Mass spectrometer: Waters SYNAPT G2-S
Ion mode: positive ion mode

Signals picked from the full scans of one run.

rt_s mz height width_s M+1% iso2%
155 311.204 8.8e1 7 - -
156 114.960 2.0e2 10 - -
156 280.873 1.2e2 4 - -
156 96.965 7.9e1 4 - -
157 156.037 3.3e2 5 - -
157 141.930 2.0e2 5 - -
157 112.950 1.4e2 4 - -
157 154.972 1.2e2 9 - -
157 282.907 9.2e1 5 - -
157 166.954 2.0e2 13 - -
157 209.925 4.1e2 5 - -
157 131.924 2.4e2 3 - -
157 163.035 2.0e2 5 - -
157 142.960 2.0e2 5 - -
157 152.974 1.3e2 14 - -
157 89.935 9.0e1 5 - -
158 214.915 2.7e2 11 - -
158 309.940 1.4e2 8 - -
158 133.059 1.0e2 4 - -
158 250.954 9.6e1 5 - -
159 176.980 1.9e2 7 - -
159 143.954 1.9e2 10 - -
159 182.025 1.8e2 12 - -
159 136.916 1.7e2 15 - -
159 199.177 1.4e2 19 - -
159 116.022 1.3e2 8 - -
159 132.989 7.8e1 4 - -
160 194.114 3.8e2 4 - -
160 137.958 3.3e2 9 - -
160 181.981 1.6e2 8 - -
160 229.140 5.2e1 5 - -
161 130.002 1.8e2 8 - -
161 110.003 1.2e2 11 - -
161 158.968 1.0e2 13 - -
161 183.091 9.5e1 8 - -
161 301.078 3.2e2 10 - -
161 127.973 3.1e2 9 - -
161 171.143 2.4e2 8 - -
161 268.910 2.2e2 16 - -
161 145.030 1.3e2 9 - -
161 86.945 9.0e1 8 - -
162 192.935 4.0e2 5 - -
162 284.235 2.6e2 7 - -
162 154.978 2.5e2 22 - -
162 156.957 1.8e2 9 - -
162 86.012 1.6e2 5 - -
162 94.958 1.4e2 10 - -
162 207.983 1.1e2 10 - -
162 126.979 1.0e2 7 - -
162 156.885 8.2e1 6 - -
163 236.939 1.6e2 9 - -
163 138.982 1.1e2 6 - -
163 144.977 8.7e1 10 - -
165 190.935 2.3e2 5 - -
165 181.104 2.1e2 7 - -
165 174.144 2.0e2 8 - -
165 281.099 1.2e2 7 - -
165 127.951 1.2e2 7 - -
165 241.880 1.2e2 6 - -
166 200.141 4.0e2 6 - -
166 104.002 3.4e2 4 - -
166 118.079 2.6e2 8 - -
166 194.111 1.9e2 4 - -
166 197.125 1.9e2 24 - -
166 142.954 1.8e2 10 - -
166 168.950 1.5e2 10 - -
166 367.272 8.3e1 8 - -
166 172.973 1.6e2 12 - -
166 293.106 9.0e1 8 - -
167 98.965 2.2e2 6 - -
167 209.928 1.9e2 4 - -
167 258.887 1.4e2 11 - -
167 116.925 1.4e2 11 - -
167 182.187 7.9e1 7 - -
167 157.997 6.9e1 6 - -
167 194.950 6.0e1 3 - -
168 219.932 2.6e2 3 - -
168 429.248 1.4e2 9 - -
168 114.957 1.3e2 4 - -
168 150.909 1.1e2 5 - -
169 125.980 2.4e2 10 - -
169 120.006 2.0e2 3 - -
169 192.946 1.8e2 4 - -
169 133.921 8.5e1 4 - -
170 139.959 1.8e2 4 - -
170 190.929 1.4e2 9 - -
170 93.968 7.9e1 12 - -
170 190.939 7.8e1 2 - -
171 142.956 1.3e2 4 - -
171 166.990 6.6e1 5 - -
171 214.916 4.2e2 4 - -
171 140.961 2.3e2 11 - -
171 122.054 2.0e2 4 - -
171 161.092 1.9e2 15 - -
171 229.139 1.6e2 17 - -
171 131.076 1.2e2 9 - -
171 209.977 1.2e2 5 - -
171 98.978 7.1e1 12 - -
172 100.951 3.0e2 12 - -
172 195.119 1.5e2 8 - -
172 177.943 1.4e2 10 - -
172 312.330 1.9e2 7 - -
173 194.115 3.6e2 2 - -
173 111.963 2.4e2 3 - -
173 192.936 1.7e2 4 - -
173 281.102 1.4e2 4 - -
173 163.034 1.4e2 11 - -
173 70.935 1.2e2 7 - -
173 86.011 1.1e2 4 - -
173 92.993 1.3e2 2 - -
173 218.924 1.1e2 6 - -
174 149.018 2.4e2 13 - -
174 276.908 1.2e2 5 - -
174 97.954 6.5e1 6 - -
174 190.932 2.1e2 4 - -
174 413.273 1.9e2 2 - -
174 219.053 1.6e2 7 - -
174 143.953 1.5e2 6 - -
174 116.023 1.1e2 9 - -
175 101.958 8.3e1 9 - -
175 183.108 4.0e2 12 - -
175 181.105 1.6e2 9 - -
175 152.975 1.4e2 4 - -
175 383.262 1.2e2 6 - -
176 139.982 4.6e2 13 - -
176 141.978 2.8e2 8 - -
176 161.092 2.7e2 4 - -
176 207.982 1.9e2 11 - -
176 105.027 1.3e2 4 - -
176 181.930 1.2e2 7 - -
178 137.958 3.2e2 4 - -
178 140.063 2.5e2 4 - -
178 176.980 1.9e2 6 - -
178 267.899 1.1e2 5 - -
178 280.873 2.8e2 4 - -
178 136.926 2.2e2 5 - -
178 92.960 1.1e2 7 - -
179 192.945 2.4e2 6 - -
179 261.909 1.4e2 3 - -
179 193.917 1.3e2 3 - -
179 187.123 8.4e1 6 - -
179 301.077 2.9e2 14 - -
179 102.006 2.9e2 5 - -
179 192.143 2.1e2 4 - -
179 172.129 1.9e2 10 - -
179 133.921 1.0e2 7 - -
179 170.114 7.0e1 6 - -
179 156.884 1.7e2 5 - -
179 86.947 1.3e2 10 - -
180 268.910 2.4e2 4 - -
180 116.970 2.0e2 10 - -
180 163.033 1.4e2 7 - -
180 157.998 1.3e2 4 - -
180 117.064 9.1e1 3 - -
181 192.157 4.6e2 3 - -
181 172.973 2.0e2 7 - -
181 95.968 1.2e2 7 - -
181 209.977 1.1e2 8 - -
181 173.074 3.0e2 11 - -
181 413.277 1.3e2 3 - -
181 168.993 7.7e1 6 - -
181 156.037 4.2e2 4 - -
181 127.973 3.4e2 13 - -
181 178.904 1.8e2 4 - -
181 413.273 1.7e2 7 - -
181 130.003 1.6e2 4 - -
181 78.978 1.5e2 3 - -
181 212.916 8.8e1 4 - -
181 144.986 6.7e1 4 - -
182 140.962 2.5e2 2 - -
182 230.884 1.4e2 4 - -
182 112.963 1.3e2 11 - -
182 145.948 1.1e2 10 - -
182 391.267 9.8e1 12 - -
182 156.958 2.4e2 5 - -
182 219.934 1.1e2 12 - -
182 119.080 1.1e2 1 - -
182 140.991 7.0e1 4 - -
182 139.967 4.5e1 3 - -
183 143.955 1.3e2 3 - -
183 176.979 1.1e2 6 - -
183 120.005 1.8e2 5 - -
183 204.113 1.5e2 13 - -
183 181.931 1.1e2 4 - -
183 194.952 7.6e1 5 - -
184 140.062 1.1e2 5 - -
184 309.187 9.1e1 5 - -
185 95.967 2.6e2 8 - -
185 140.996 1.5e2 12 - -
185 170.091 1.4e2 9 - -
185 131.944 1.0e2 14 - -
185 367.266 6.2e1 6 - -
186 126.965 2.4e2 10 - -
186 429.250 2.1e2 12 - -
186 100.926 1.9e2 12 - -
186 177.944 1.8e2 3 - -
186 199.175 1.4e2 8 - -
186 160.959 1.2e2 15 - -
186 170.973 4.6e2 11 - -
186 131.077 1.5e2 10 - -
186 124.952 1.0e2 4 - -
187 301.077 3.1e2 10 - -
187 102.006 2.2e2 13 - -
187 159.112 1.6e2 8 - -
187 130.002 9.8e1 5 - -
187 152.973 9.7e1 6 - -
188 137.958 3.9e2 6 - -
188 214.917 2.6e2 8 - -
188 149.018 2.5e2 10 - -
188 142.961 2.2e2 14 - -
188 192.934 1.8e2 11 - -
190 134.937 3.9e2 10 - -
190 172.128 2.4e2 5 - -
190 219.057 1.7e2 8 - -
190 122.054 1.5e2 7 - -
190 199.178 1.5e2 11 - -
190 133.921 7.7e1 9 - -
191 312.329 2.6e2 5 - -
191 241.883 1.7e2 12 - -
191 311.203 8.1e1 6 - -
192 193.927 1.9e2 15 - -
192 120.006 1.6e2 10 - -
192 140.961 3.6e2 5 - -
192 209.927 3.0e2 7 - -
192 246.862 2.3e2 15 - -
192 112.965 1.4e2 11 - -
192 176.982 1.0e2 4 - -
193 190.927 2.2e2 10 - -
193 126.981 2.1e2 19 - -
193 109.963 1.1e2 6 - -
193 92.993 9.3e1 15 - -
193 170.113 8.2e1 9 - -
193 230.889 4.4e2 8 - -
193 191.912 1.4e2 5 - -
193 219.896 9.5e1 8 - -
194 142.957 2.3e2 16 - -
194 110.003 1.5e2 13 - -
194 192.144 1.5e2 3 - -
194 177.125 1.5e2 4 - -
194 140.065 1.3e2 6 - -
194 268.913 1.1e2 5 - -
194 138.961 1.1e2 5 - -
194 193.161 8.4e1 9 - -
195 114.964 2.6e2 4 - -
195 115.958 1.3e2 4 - -
195 214.915 2.9e2 15 - -
195 94.958 1.8e2 21 - -
195 93.968 1.8e2 4 - -
195 279.865 1.5e2 10 - -
195 223.908 8.2e1 4 - -
196 139.959 1.9e2 7 - -
196 135.074 1.1e2 6 - -
196 131.077 1.1e2 6 - -
197 181.928 2.6e2 5 - -
197 78.977 1.3e2 9 - -
197 98.978 8.6e1 6 - -
197 183.110 4.3e2 5 - -
197 182.958 2.6e2 4 - -
197 141.929 1.5e2 9 - -
197 140.956 1.3e2 5 - -
197 158.969 1.3e2 3 - -
198 104.002 3.9e2 4 - -
198 102.007 3.2e2 3 - -
198 124.950 8.4e1 13 - -
198 183.094 8.2e1 6 - -
198 86.012 6.6e1 3 - -
198 137.958 2.6e2 3 - -
198 166.953 2.2e2 4 - -
198 140.995 1.7e2 4 - -
198 172.973 1.4e2 4 - -
198 280.870 1.1e2 3 - -
199 137.960 4.5e2 4 - -
199 199.146 2.3e2 11 - -
199 317.053 1.8e2 5 - -
199 174.126 1.4e2 5 - -
199 179.104 1.3e2 4 - -
199 187.125 1.8e2 3 - -
199 268.908 1.6e2 9 - -
199 138.959 1.1e2 12 - -
200 154.978 2.5e2 5 - -
200 174.145 2.1e2 6 - -
200 150.910 1.2e2 6 - -
200 163.107 1.1e2 17 - -
200 384.271 8.1e1 6 - -
200 284.296 1.9e2 3 - -
200 246.863 1.9e2 4 - -
200 218.926 1.5e2 4 - -
200 127.950 1.2e2 6 - -
201 131.924 2.6e2 6 - -
201 176.980 2.1e2 7 - -
201 228.230 8.5e1 6 - -
203 192.156 4.1e2 8 - -
203 98.964 2.7e2 4 - -
203 140.998 2.0e2 18 - -
203 140.989 1.8e2 5 - -
203 170.113 1.6e2 6 - -
203 182.132 9.1e1 6 - -
203 301.080 3.1e2 7 - -
203 172.970 1.4e2 5 - -
203 177.124 1.2e2 6 - -
203 138.981 1.1e2 5 - -
203 200.144 2.2e2 4 - -
203 181.105 1.5e2 9 - -
203 192.945 1.4e2 4 - -
204 100.950 3.2e2 5 - -
204 161.091 1.7e2 10 - -
204 116.022 9.7e1 8 - -
204 135.984 7.8e1 6 - -
204 141.978 3.4e2 2 - -
204 114.960 2.7e2 4 - -
204 136.916 2.6e2 2 - -
204 301.076 2.6e2 10 - -
204 131.076 1.2e2 2 - -
204 114.086 9.1e1 3 - -
204 199.176 8.9e1 4 - -
204 143.954 7.1e1 6 - -
205 127.973 3.8e2 3 - -
205 191.937 3.7e2 9 - -
205 140.063 1.6e2 4 - -
205 219.936 1.0e2 5 - -
205 96.965 7.3e1 5 - -
205 157.997 7.3e1 3 - -
205 268.912 2.1e2 8 - -
205 413.276 1.9e2 7 - -
205 161.009 1.6e2 5 - -
205 171.972 9.3e1 6 - -
205 209.924 2.7e2 2 - -
205 136.926 2.3e2 7 - -
205 122.055 1.4e2 3 - -
205 163.035 1.2e2 6 - -
205 140.956 8.6e1 5 - -
206 192.937 1.8e2 15 - -
206 296.904 1.3e2 5 - -
206 184.881 1.1e2 9 - -
207 284.297 1.8e2 5 - -
207 118.080 1.5e2 7 - -
207 171.147 1.8e2 4 - -
207 88.007 1.0e2 9 - -
207 150.909 8.9e1 3 - -
207 183.109 3.5e2 4 - -
207 193.926 2.7e2 2 - -
207 200.143 2.6e2 3 - -
207 120.005 1.7e2 5 - -
207 109.963 1.4e2 7 - -
207 114.978 1.4e2 17 - -
207 86.947 1.4e2 4 - -
208 86.012 1.9e2 6 - -
208 192.946 1.8e2 4 - -
208 192.143 1.6e2 11 - -
208 156.072 1.1e2 5 - -
209 193.917 1.7e2 5 - -
209 197.122 1.4e2 5 - -
209 172.973 1.3e2 6 - -
209 168.950 9.9e1 4 - -
209 70.935 7.6e1 3 - -
209 272.880 1.4e2 3 - -
209 94.959 1.0e2 5 - -
210 154.978 3.1e2 4 - -
210 92.960 9.1e1 4 - -
210 131.076 8.7e1 4 - -
210 138.966 1.8e2 2 - -
210 209.978 1.4e2 8 - -
210 182.188 8.8e1 4 - -
211 102.008 2.0e2 9 - -
211 214.140 1.8e2 8 - -
211 213.121 7.7e1 4 - -
211 220.934 5.0e1 2 - -
211 197.126 2.3e2 8 - -
211 152.974 1.1e2 4 - -
212 177.125 1.3e2 6 - -
212 111.962 2.7e2 8 - -
212 219.933 2.2e2 3 - -
212 131.998 1.4e2 7 - -
212 199.147 1.1e2 8 - -
212 201.886 1.4e2 10 - -
212 190.932 1.3e2 10 - -
212 171.145 3.1e2 8 - -
212 214.915 2.6e2 12 - -
212 170.092 2.0e2 6 - -
212 312.329 2.0e2 9 - -
212 178.906 1.3e2 12 - -
212 170.115 1.2e2 5 - -
213 127.973 3.2e2 7 - -
213 156.958 2.3e2 6 - -
213 246.863 2.2e2 7 - -
213 219.056 1.9e2 7 - -
213 110.003 1.4e2 10 - -
213 429.249 1.3e2 9 - -
213 130.001 9.2e1 8 - -
213 96.931 8.5e1 5 - -
216 301.077 4.1e2 5 - -
216 230.891 4.1e2 7 - -
216 413.274 2.2e2 6 - -
216 192.944 1.9e2 7 - -
216 284.239 1.6e2 8 - -
216 172.973 1.3e2 11 - -
216 191.938 4.4e2 16 - -
216 156.038 3.5e2 6 - -
216 116.023 1.2e2 14 - -
217 161.008 2.4e2 9 - -
